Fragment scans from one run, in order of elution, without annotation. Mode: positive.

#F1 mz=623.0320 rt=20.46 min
| m/z | rel_int |
| --- | --- |
| 115.0869 | 12 |
| 125.9915 | 10 |
| 289.9419 | 20 |
| 290.9299 | 11 |
| 291.9401 | 15 |
| 331.9544 | 23 |
| 351.9583 | 13 |
| 393.9711 | 31 |
| 413.9772 | 27 |
| 415.9728 | 20 |
| 455.9894 | 28 |
| 475.9986 | 23 |
| 477.9896 | 37 |
| 540.0068 | 80 |
| 558.0190 | 23 |
| 623.0331 | 100 |

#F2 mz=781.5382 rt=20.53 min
| m/z | rel_int |
| --- | --- |
| 115.0867 | 3 |
| 197.0800 | 5 |
| 219.0527 | 5 |
| 781.5364 | 100 |

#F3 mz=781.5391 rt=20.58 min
| m/z | rel_int |
| --- | --- |
| 115.0866 | 4 |
| 197.0807 | 6 |
| 219.0531 | 6 |
| 781.5366 | 100 |

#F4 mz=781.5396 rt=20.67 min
| m/z | rel_int |
| --- | --- |
| 115.0865 | 6 |
| 148.0042 | 4 |
| 219.0525 | 9 |
| 781.5378 | 100 |

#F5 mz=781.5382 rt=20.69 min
| m/z | rel_int |
| --- | --- |
| 115.0869 | 8 |
| 148.0039 | 4 |
| 219.0528 | 6 |
| 655.5355 | 6 |
| 781.5375 | 100 |

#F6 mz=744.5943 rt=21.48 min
| m/z | rel_int |
| --- | --- |
| 70.0651 | 3 |
| 81.0695 | 4 |
| 93.0695 | 3 |
| 95.0855 | 4 |
| 107.0858 | 2 |
| 109.1013 | 3 |
| 115.0866 | 28 |
| 121.1018 | 4 |
| 135.1161 | 5 |
| 147.1171 | 2 |
| 153.0771 | 3 |
| 168.1018 | 3 |
| 184.0963 | 4 |
| 195.0030 | 6 |
| 196.0967 | 100 |
| 197.0816 | 5 |
| 197.1000 | 10 |
| 726.5791 | 7 |
| 727.5844 | 3 |
| 742.5736 | 4 |
| 744.5854 | 12 |

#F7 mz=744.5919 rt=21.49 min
| m/z | rel_int |
| --- | --- |
| 70.0648 | 3 |
| 81.0699 | 2 |
| 93.0696 | 3 |
| 95.0853 | 3 |
| 107.0859 | 3 |
| 109.1008 | 4 |
| 115.0863 | 23 |
| 121.1016 | 3 |
| 135.1164 | 5 |
| 149.1320 | 3 |
| 153.0783 | 3 |
| 168.1027 | 3 |
| 181.0731 | 2 |
| 184.0963 | 5 |
| 195.0036 | 4 |
| 196.0968 | 100 |
| 197.1001 | 11 |
| 203.1787 | 2 |
| 726.5811 | 8 |
| 727.5860 | 3 |
| 742.5754 | 3 |
| 744.5842 | 9 |

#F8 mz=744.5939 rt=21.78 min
| m/z | rel_int |
| --- | --- |
| 81.0700 | 4 |
| 95.0853 | 3 |
| 107.0857 | 2 |
| 109.1014 | 2 |
| 115.0865 | 14 |
| 121.1005 | 2 |
| 168.1012 | 2 |
| 181.0742 | 2 |
| 184.0966 | 6 |
| 195.0025 | 3 |
| 196.0968 | 100 |
| 197.1003 | 10 |
| 726.5803 | 5 |
| 727.5834 | 3 |
| 742.5762 | 3 |
| 744.5906 | 7 |

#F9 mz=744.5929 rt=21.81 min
| m/z | rel_int |
| --- | --- |
| 81.0701 | 3 |
| 95.0856 | 2 |
| 109.1013 | 3 |
| 115.0867 | 16 |
| 121.1012 | 3 |
| 135.1164 | 2 |
| 168.1027 | 4 |
| 181.0738 | 3 |
| 184.0976 | 4 |
| 195.0023 | 3 |
| 196.0970 | 100 |
| 197.1010 | 10 |
| 726.5839 | 6 |
| 727.5869 | 3 |
| 742.5762 | 4 |
| 744.5916 | 6 |

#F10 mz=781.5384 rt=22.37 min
| m/z | rel_int |
| --- | --- |
| 115.0866 | 4 |
| 779.5175 | 8 |
| 781.5353 | 100 |

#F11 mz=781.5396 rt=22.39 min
| m/z | rel_int |
| --- | --- |
| 115.0872 | 3 |
| 779.5206 | 4 |
| 781.5351 | 100 |

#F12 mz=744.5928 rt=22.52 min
| m/z | rel_int |
| --- | --- |
| 81.0701 | 5 |
| 95.0858 | 3 |
| 109.1012 | 2 |
| 115.0868 | 14 |
| 121.1012 | 2 |
| 135.1172 | 2 |
| 153.0789 | 2 |
| 168.1020 | 3 |
| 181.0737 | 3 |
| 184.0968 | 7 |
| 195.0030 | 3 |
| 196.0971 | 100 |
| 197.1004 | 13 |
| 236.1284 | 3 |
| 726.5816 | 4 |
| 742.5743 | 5 |
| 744.5910 | 6 |

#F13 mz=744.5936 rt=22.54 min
| m/z | rel_int |
| --- | --- |
| 81.0700 | 4 |
| 93.0697 | 2 |
| 95.0851 | 3 |
| 109.1013 | 3 |
| 115.0865 | 11 |
| 121.1019 | 3 |
| 153.0779 | 4 |
| 168.1015 | 3 |
| 181.0729 | 3 |
| 184.0970 | 7 |
| 195.0031 | 4 |
| 196.0968 | 100 |
| 197.0997 | 12 |
| 236.1283 | 2 |
| 726.5793 | 4 |
| 727.5807 | 3 |
| 742.5748 | 8 |
| 744.5897 | 8 |

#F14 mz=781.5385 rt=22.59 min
| m/z | rel_int |
| --- | --- |
| 197.0807 | 1 |
| 201.1253 | 2 |
| 272.0989 | 1 |
| 781.5363 | 100 |

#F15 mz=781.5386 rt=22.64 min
| m/z | rel_int |
| --- | --- |
| 201.1244 | 1 |
| 781.5359 | 100 |

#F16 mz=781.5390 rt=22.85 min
| m/z | rel_int |
| --- | --- |
| 115.0861 | 2 |
| 779.5292 | 5 |
| 781.5365 | 100 |

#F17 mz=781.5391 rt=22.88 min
| m/z | rel_int |
| --- | --- |
| 115.0864 | 4 |
| 779.5215 | 5 |
| 781.5353 | 100 |

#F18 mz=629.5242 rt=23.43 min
| m/z | rel_int |
| --- | --- |
| 115.0870 | 6 |
| 373.2828 | 53 |
| 374.2868 | 14 |
| 629.5222 | 100 |

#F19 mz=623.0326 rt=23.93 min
| m/z | rel_int |
| --- | --- |
| 115.0861 | 10 |
| 125.9911 | 10 |
| 269.9373 | 13 |
| 289.9435 | 16 |
| 290.9292 | 13 |
| 329.9597 | 10 |
| 331.9528 | 26 |
| 351.9611 | 14 |
| 393.9695 | 32 |
| 413.9773 | 20 |
| 415.9714 | 17 |
| 455.9877 | 29 |
| 475.9930 | 28 |
| 477.9897 | 37 |
| 540.0061 | 91 |
| 558.0167 | 28 |
| 623.0316 | 100 |

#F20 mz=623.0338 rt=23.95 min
| m/z | rel_int |
| --- | --- |
| 115.0859 | 12 |
| 125.9911 | 16 |
| 289.9439 | 13 |
| 290.9249 | 10 |
| 291.9397 | 12 |
| 329.9579 | 11 |
| 331.9545 | 28 |
| 393.9696 | 34 |
| 413.9758 | 17 |
| 415.9726 | 14 |
| 455.9868 | 28 |
| 475.9930 | 29 |
| 477.9887 | 39 |
| 540.0051 | 76 |
| 558.0184 | 19 |
| 623.0308 | 100 |

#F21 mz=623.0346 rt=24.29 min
| m/z | rel_int |
| --- | --- |
| 125.9919 | 12 |
| 247.9317 | 5 |
| 267.9418 | 7 |
| 269.9371 | 10 |
| 274.9318 | 6 |
| 287.9468 | 11 |
| 289.9437 | 18 |
| 290.9274 | 12 |
| 291.9415 | 11 |
| 292.9228 | 7 |
| 309.9516 | 6 |
| 311.9485 | 9 |
| 329.9572 | 11 |
| 331.9545 | 29 |
| 333.9470 | 7 |
| 351.9600 | 21 |
| 353.9541 | 10 |
| 371.9692 | 7 |
| 373.9663 | 7 |
| 393.9709 | 50 |
| 411.9830 | 6 |
| 413.9766 | 28 |
| 415.9728 | 18 |
| 455.9879 | 29 |
| 457.9817 | 11 |
| 475.9955 | 30 |
| 477.9903 | 39 |
| 540.0060 | 85 |
| 541.0081 | 9 |
| 558.0177 | 30 |
| 559.0214 | 6 |
| 623.0314 | 100 |

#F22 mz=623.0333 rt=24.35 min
| m/z | rel_int |
| --- | --- |
| 125.9915 | 8 |
| 186.9653 | 5 |
| 248.9159 | 5 |
| 248.9818 | 6 |
| 267.9393 | 6 |
| 269.9366 | 13 |
| 274.9334 | 7 |
| 287.9471 | 7 |
| 289.9437 | 19 |
| 290.9272 | 11 |
| 291.9377 | 8 |
| 292.9227 | 5 |
| 309.9527 | 6 |
| 311.9477 | 12 |
| 329.9577 | 11 |
| 331.9540 | 28 |
| 333.9482 | 9 |
| 349.9638 | 8 |
| 351.9615 | 17 |
| 352.9446 | 7 |
| 353.9539 | 8 |
| 373.9644 | 8 |
| 391.9774 | 6 |
| 393.9711 | 39 |
| 395.9673 | 6 |
| 411.9821 | 6 |
| 413.9762 | 24 |
| 415.9724 | 20 |
| 455.9878 | 26 |
| 457.9837 | 8 |
| 475.9947 | 33 |
| 477.9907 | 44 |
| 540.0065 | 72 |
| 541.0074 | 9 |
| 558.0162 | 27 |
| 623.0317 | 100 |

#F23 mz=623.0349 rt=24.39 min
| m/z | rel_int |
| --- | --- |
| 125.9920 | 10 |
| 168.0013 | 5 |
| 206.9692 | 5 |
| 245.9382 | 6 |
| 246.9202 | 5 |
| 269.9385 | 13 |
| 274.9315 | 6 |
| 287.9489 | 9 |
| 288.9318 | 4 |
| 289.9444 | 19 |
| 290.9260 | 11 |
| 291.9404 | 9 |
| 309.9511 | 8 |
| 311.9477 | 8 |
| 329.9572 | 8 |
| 331.9534 | 28 |
| 333.9496 | 10 |
| 349.9635 | 7 |
| 351.9595 | 17 |
| 352.9461 | 6 |
| 353.9580 | 9 |
| 373.9639 | 7 |
| 391.9751 | 7 |
| 393.9706 | 44 |
| 395.9708 | 9 |
| 411.9808 | 5 |
| 413.9772 | 26 |
| 415.9723 | 23 |
| 455.9869 | 26 |
| 457.9822 | 10 |
| 475.9939 | 33 |
| 477.9908 | 44 |
| 540.0076 | 85 |
| 541.0107 | 10 |
| 558.0173 | 28 |
| 623.0316 | 100 |

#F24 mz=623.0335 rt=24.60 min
| m/z | rel_int |
| --- | --- |
| 125.9920 | 13 |
| 204.9736 | 4 |
| 245.9359 | 5 |
| 248.9807 | 6 |
| 267.9420 | 6 |
| 269.9365 | 9 |
| 274.9341 | 7 |
| 287.9480 | 8 |
| 289.9432 | 15 |
| 290.9275 | 12 |
| 291.9399 | 7 |
| 292.9215 | 6 |
| 309.9518 | 7 |
| 311.9480 | 8 |
| 329.9565 | 8 |
| 331.9541 | 28 |
| 333.9511 | 7 |
| 349.9646 | 5 |
| 351.9613 | 18 |
| 352.9461 | 7 |
| 353.9550 | 7 |
| 373.9657 | 7 |
| 393.9722 | 44 |
| 395.9669 | 6 |
| 411.9851 | 5 |
| 413.9769 | 26 |
| 415.9751 | 20 |
| 455.9876 | 25 |
| 457.9845 | 8 |
| 475.9938 | 34 |
| 477.9898 | 40 |
| 540.0070 | 69 |
| 541.0089 | 9 |
| 558.0172 | 31 |
| 623.0318 | 100 |

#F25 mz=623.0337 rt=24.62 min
| m/z | rel_int |
| --- | --- |
| 125.9912 | 9 |
| 168.0014 | 5 |
| 186.9626 | 5 |
| 245.9367 | 6 |
| 247.9345 | 6 |
| 248.9794 | 7 |
| 269.9374 | 12 |
| 274.9327 | 6 |
| 287.9485 | 8 |
| 289.9439 | 20 |
| 290.9286 | 8 |
| 291.9383 | 8 |
| 309.9511 | 7 |
| 311.9482 | 7 |
| 329.9574 | 9 |
| 331.9545 | 31 |
| 333.9518 | 6 |
| 349.9644 | 5 |
| 351.9600 | 17 |
| 352.9462 | 6 |
| 353.9559 | 7 |
| 373.9638 | 8 |
| 393.9709 | 39 |
| 395.9670 | 9 |
| 411.9826 | 5 |
| 413.9767 | 23 |
| 415.9728 | 18 |
| 416.9575 | 6 |
| 455.9888 | 30 |
| 457.9852 | 10 |
| 475.9931 | 30 |
| 477.9901 | 41 |
| 540.0061 | 73 |
| 541.0094 | 7 |
| 558.0182 | 28 |
| 623.0318 | 100 |

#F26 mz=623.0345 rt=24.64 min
| m/z | rel_int |
| --- | --- |
| 125.9916 | 11 |
| 186.9635 | 8 |
| 247.9335 | 6 |
| 248.9813 | 6 |
| 267.9417 | 8 |
| 269.9375 | 12 |
| 274.9323 | 7 |
| 287.9475 | 11 |
| 289.9439 | 18 |
| 290.9286 | 11 |
| 291.9383 | 10 |
| 309.9511 | 9 |
| 311.9479 | 6 |
| 329.9571 | 9 |
| 331.9543 | 27 |
| 333.9496 | 9 |
| 349.9650 | 5 |
| 351.9604 | 17 |
| 352.9471 | 8 |
| 353.9563 | 9 |
| 371.9679 | 7 |
| 373.9659 | 9 |
| 391.9774 | 6 |
| 393.9706 | 39 |
| 395.9681 | 7 |
| 411.9783 | 7 |
| 413.9763 | 26 |
| 415.9724 | 19 |
| 455.9876 | 28 |
| 457.9819 | 8 |
| 475.9948 | 34 |
| 477.9888 | 40 |
| 540.0064 | 76 |
| 541.0096 | 9 |
| 558.0167 | 28 |
| 623.0327 | 100 |

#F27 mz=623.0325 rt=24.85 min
| m/z | rel_int |
| --- | --- |
| 125.9911 | 12 |
| 269.9372 | 12 |
| 274.9318 | 7 |
| 287.9469 | 7 |
| 289.9430 | 19 |
| 290.9285 | 11 |
| 291.9384 | 12 |
| 292.9236 | 6 |
| 309.9505 | 7 |
| 311.9495 | 8 |
| 329.9560 | 7 |
| 331.9549 | 24 |
| 333.9487 | 9 |
| 349.9619 | 6 |
| 351.9599 | 20 |
| 352.9425 | 7 |
| 353.9553 | 7 |
| 371.9670 | 6 |
| 373.9668 | 7 |
| 391.9742 | 6 |
| 393.9711 | 43 |
| 395.9673 | 7 |
| 413.9775 | 28 |
| 415.9745 | 18 |
| 455.9875 | 24 |
| 457.9843 | 9 |
| 475.9940 | 29 |
| 477.9897 | 41 |
| 540.0056 | 82 |
| 541.0091 | 11 |
| 558.0166 | 28 |
| 623.0311 | 100 |

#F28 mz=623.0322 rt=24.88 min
| m/z | rel_int |
| --- | --- |
| 125.9914 | 11 |
| 168.0038 | 4 |
| 186.9632 | 5 |
| 267.9415 | 5 |
| 269.9366 | 12 |
| 274.9329 | 7 |
| 287.9483 | 7 |
| 289.9434 | 16 |
| 290.9282 | 11 |
| 291.9403 | 9 |
| 292.9249 | 6 |
| 309.9506 | 5 |
| 311.9471 | 7 |
| 329.9593 | 10 |
| 331.9538 | 27 |
| 349.9642 | 5 |
| 351.9633 | 17 |
| 352.9450 | 6 |
| 353.9570 | 10 |
| 373.9644 | 11 |
| 391.9735 | 5 |
| 393.9712 | 41 |
| 395.9653 | 7 |
| 411.9814 | 5 |
| 413.9778 | 23 |
| 415.9727 | 20 |
| 455.9882 | 28 |
| 475.9937 | 33 |
| 477.9893 | 33 |
| 540.0066 | 68 |
| 541.0073 | 10 |
| 558.0174 | 20 |
| 623.0323 | 100 |

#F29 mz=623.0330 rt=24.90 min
| m/z | rel_int |
| --- | --- |
| 125.9914 | 12 |
| 267.9410 | 6 |
| 269.9386 | 10 |
| 274.9326 | 9 |
| 287.9488 | 9 |
| 289.9437 | 17 |
| 290.9293 | 9 |
| 291.9392 | 9 |
| 309.9506 | 7 |
| 311.9459 | 6 |
| 329.9589 | 8 |
| 331.9539 | 25 |
| 351.9599 | 19 |
| 352.9460 | 7 |
| 353.9570 | 7 |
| 371.9677 | 7 |
| 373.9642 | 10 |
| 391.9760 | 6 |
| 393.9712 | 44 |
| 395.9671 | 5 |
| 413.9768 | 25 |
| 415.9717 | 20 |
| 455.9866 | 26 |
| 457.9821 | 10 |
| 475.9934 | 33 |
| 477.9904 | 42 |
| 540.0067 | 80 |
| 541.0099 | 9 |
| 558.0173 | 28 |
| 623.0319 | 100 |

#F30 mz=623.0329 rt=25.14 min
| m/z | rel_int |
| --- | --- |
| 269.9359 | 17 |
| 289.9430 | 22 |
| 291.9406 | 13 |
| 331.9537 | 29 |
| 351.9610 | 17 |
| 393.9707 | 34 |
| 413.9776 | 27 |
| 455.9890 | 23 |
| 475.9947 | 26 |
| 477.9892 | 41 |
| 540.0071 | 91 |
| 558.0180 | 27 |
| 623.0324 | 100 |

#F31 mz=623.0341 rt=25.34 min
| m/z | rel_int |
| --- | --- |
| 289.9441 | 14 |
| 331.9552 | 32 |
| 351.9598 | 20 |
| 393.9705 | 39 |
| 413.9763 | 27 |
| 415.9736 | 23 |
| 455.9858 | 28 |
| 475.9934 | 39 |
| 477.9916 | 46 |
| 540.0055 | 83 |
| 558.0142 | 25 |
| 623.0314 | 100 |

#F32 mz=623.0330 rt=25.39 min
| m/z | rel_int |
| --- | --- |
| 125.9917 | 10 |
| 269.9379 | 15 |
| 289.9466 | 18 |
| 290.9265 | 12 |
| 331.9549 | 25 |
| 351.9610 | 17 |
| 353.9553 | 13 |
| 393.9719 | 41 |
| 413.9797 | 21 |
| 415.9724 | 22 |
| 455.9890 | 31 |
| 457.9844 | 12 |
| 475.9929 | 34 |
| 477.9884 | 41 |
| 540.0074 | 89 |
| 541.0107 | 9 |
| 558.0153 | 28 |
| 623.0320 | 100 |

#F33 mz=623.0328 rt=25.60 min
| m/z | rel_int |
| --- | --- |
| 125.9922 | 13 |
| 269.9367 | 15 |
| 331.9550 | 27 |
| 393.9710 | 40 |
| 413.9773 | 28 |
| 415.9723 | 19 |
| 455.9862 | 29 |
| 475.9929 | 34 |
| 477.9922 | 41 |
| 540.0048 | 71 |
| 558.0176 | 24 |
| 623.0333 | 100 |

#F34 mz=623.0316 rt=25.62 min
| m/z | rel_int |
| --- | --- |
| 125.9923 | 12 |
| 269.9361 | 13 |
| 289.9441 | 19 |
| 331.9553 | 17 |
| 351.9595 | 15 |
| 393.9707 | 30 |
| 413.9766 | 18 |
| 415.9752 | 19 |
| 455.9875 | 26 |
| 457.9822 | 15 |
| 475.9939 | 27 |
| 477.9901 | 36 |
| 540.0064 | 74 |
| 558.0172 | 25 |
| 623.0317 | 100 |

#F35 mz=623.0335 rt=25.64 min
| m/z | rel_int |
| --- | --- |
| 125.9909 | 14 |
| 269.9356 | 14 |
| 331.9537 | 28 |
| 351.9580 | 17 |
| 393.9710 | 59 |
| 413.9787 | 19 |
| 415.9724 | 24 |
| 455.9863 | 30 |
| 475.9935 | 37 |
| 477.9879 | 34 |
| 540.0059 | 82 |
| 558.0157 | 22 |
| 623.0302 | 100 |

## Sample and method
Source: Vibrio coralliilyticus
Instrument: impact II
Material: bacterial culture from coral isolate
Extract: fresh (wet) material
